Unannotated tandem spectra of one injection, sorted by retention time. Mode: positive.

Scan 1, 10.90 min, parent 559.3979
Major (above 25% of base peak): 557.385 / 557.453 / 559.396. Moderate (5-25%): 95.084 / 527.419 / 539.374 / 556.405. Minor (below 5%): 121.099 / 132.098 / 171.117 / 177.133 / 279.235 / 279.268 / 307.188 / 373.105 / 377.338 / 428.336 / 516.371 / 521.430 / 539.432 / 541.380 / 557.531.

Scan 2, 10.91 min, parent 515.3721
Major (above 25% of base peak): 513.357 / 515.373. Minor (below 5%): 97.061 / 97.101 / 129.094 / 138.066 / 139.038 / 191.108 / 220.104 / 241.195 / 262.154 / 291.207 / 292.204 / 355.265 / 406.240 / 480.278 / 495.388 / 497.369 / 498.387 / 501.390 / 512.284 / 512.337.

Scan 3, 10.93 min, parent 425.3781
Major (above 25% of base peak): 135.117 / 175.150 / 203.184 / 408.376 / 425.380. Moderate (5-25%): 81.069 / 95.084 / 109.096 / 123.115 / 147.111 / 173.132 / 205.126 / 220.222 / 227.185 / 230.196 / 231.215 / 309.262 / 326.286 / 405.338 / 407.354 / 409.349 / 423.362.

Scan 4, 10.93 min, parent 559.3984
Major (above 25% of base peak): 557.380 / 557.456 / 559.398. Moderate (5-25%): 95.092 / 149.134 / 167.111 / 279.261 / 427.340 / 557.319. Minor (below 5%): 106.063 / 121.063 / 197.087 / 203.180 / 229.154 / 231.183 / 285.219 / 301.222 / 306.180 / 368.283 / 398.403 / 539.452 / 556.425.

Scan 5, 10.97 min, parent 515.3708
Major (above 25% of base peak): 513.356 / 515.372. Minor (below 5%): 95.081 / 110.034 / 126.019 / 147.119 / 161.114 / 219.127 / 251.176 / 268.155 / 290.182 / 291.191 / 291.214 / 337.249 / 343.271 / 388.336 / 413.266 / 459.248 / 480.274 / 501.389 / 512.341 / 513.281.

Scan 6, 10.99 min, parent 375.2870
Major (above 25% of base peak): 375.285. Moderate (5-25%): 86.093 / 95.046 / 129.071 / 133.082 / 142.999 / 159.117 / 197.083 / 206.990 / 221.179 / 222.188 / 227.168 / 254.200 / 272.247 / 294.072 / 299.183 / 337.246 / 345.252 / 373.253 / 373.277. Minor (below 5%): 257.065 / 359.198.

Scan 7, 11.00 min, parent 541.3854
Major (above 25% of base peak): 539.366 / 541.385. Moderate (5-25%): 262.153. Minor (below 5%): 95.083 / 156.041 / 177.084 / 191.107 / 203.139 / 205.114 / 206.124 / 213.167 / 234.124 / 234.156 / 245.155 / 247.132 / 272.183 / 318.208 / 397.322 / 505.428 / 521.420 / 523.375 / 539.276.

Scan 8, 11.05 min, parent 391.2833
Major (above 25% of base peak): 391.285. Moderate (5-25%): 124.119 / 133.059 / 157.082 / 182.031 / 199.035 / 229.032 / 287.233 / 296.180 / 324.819 / 337.252 / 371.274 / 372.316 / 373.365 / 375.032 / 380.761 / 388.995 / 389.266 / 389.308 / 389.724. Minor (below 5%): 184.073.

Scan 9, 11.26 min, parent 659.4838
Major (above 25% of base peak): 551.329 / 657.471 / 657.546 / 659.487. Moderate (5-25%): 140.066 / 184.081 / 327.085 / 335.228 / 383.142 / 439.202 / 440.211 / 495.269 / 607.392 / 608.399 / 639.464 / 641.480 / 642.478 / 656.467 / 656.528. Minor (below 5%): 189.124 / 262.214 / 279.244.

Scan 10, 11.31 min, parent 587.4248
Major (above 25% of base peak): 585.412 / 587.425. Moderate (5-25%): 336.226 / 584.440 / 585.489. Minor (below 5%): 121.099 / 149.130 / 205.085 / 207.132 / 277.223 / 299.143 / 301.153 / 304.157 / 307.191 / 307.270 / 317.204 / 337.232 / 567.473 / 570.345 / 571.424 / 584.398 / 585.339.

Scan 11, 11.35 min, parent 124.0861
Major (above 25% of base peak): 124.086. Moderate (5-25%): 80.048. Minor (below 5%): 115.950.

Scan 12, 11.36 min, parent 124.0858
Major (above 25% of base peak): 124.086. Minor (below 5%): 84.041 / 102.968 / 116.969.

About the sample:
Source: Mus musculus
Mass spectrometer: maXis
Preparation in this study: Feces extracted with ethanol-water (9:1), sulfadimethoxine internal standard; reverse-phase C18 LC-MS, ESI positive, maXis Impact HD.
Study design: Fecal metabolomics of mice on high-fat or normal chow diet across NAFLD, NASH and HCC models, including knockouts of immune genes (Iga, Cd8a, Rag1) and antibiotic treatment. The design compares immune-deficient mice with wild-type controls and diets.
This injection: health: NASH, obesity, CD8KO; material: feces; strain: C57Bl/6; extract: ethanol-water (9:1); genotype: Cd8a knockout; treatment: high-fat diet; method: reverse phase C18, ESI positive, maXis Impact HD; time: 6 months; antibiotics: none
Dataset: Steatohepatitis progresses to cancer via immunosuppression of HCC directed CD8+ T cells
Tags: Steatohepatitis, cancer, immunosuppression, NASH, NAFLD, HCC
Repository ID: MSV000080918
